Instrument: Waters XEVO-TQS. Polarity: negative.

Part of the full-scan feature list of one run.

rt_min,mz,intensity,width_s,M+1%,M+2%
7.53,114.720,5.0e7,13,-,-
7.53,273.811,4.9e7,11,-,-
7.53,309.213,4.7e7,11,-,-
7.53,275.476,4.7e7,11,-,-
7.53,115.232,4.5e7,13,-,-
7.53,273.555,4.5e7,11,-,-
7.53,273.491,4.4e7,13,-,-
7.53,308.445,4.4e7,11,-,-
7.53,274.260,4.3e7,11,-,-
7.53,114.656,4.1e7,13,-,-
7.53,308.381,3.9e7,11,-,-
7.53,309.277,3.4e7,13,-,-
7.53,114.592,3.3e7,13,-,-
7.53,115.296,3.0e7,13,-,-
7.53,133.991,2.8e7,13,-,-
7.53,114.528,2.8e7,13,-,-
7.53,275.988,2.6e7,11,-,-
7.53,275.796,2.6e7,11,-,-
7.53,133.927,2.5e7,13,-,-
7.53,133.799,2.5e7,13,-,-
7.53,276.052,2.5e7,11,-,-
7.53,134.183,2.4e7,13,-,-
7.53,276.116,2.4e7,11,-,-
7.53,275.860,2.3e7,11,-,-
7.53,133.863,2.3e7,13,-,-
7.53,134.119,2.2e7,13,-,-
7.53,133.735,2.2e7,13,-,-
7.53,134.247,2.0e7,13,-,-
7.53,133.671,2.0e7,13,-,-
7.53,276.180,2.0e7,11,-,-
7.53,133.479,1.9e7,13,-,-
7.53,290.904,1.6e7,8,-,-
7.53,291.032,1.6e7,8,-,-
7.53,290.968,1.5e7,8,-,-
7.53,290.712,1.5e7,8,-,-
7.53,291.096,1.4e7,8,-,-
7.53,70.991,1.4e7,11,-,-
7.53,290.776,1.4e7,8,-,-
7.53,290.648,1.4e7,8,-,-
7.53,134.311,1.2e7,13,-,-
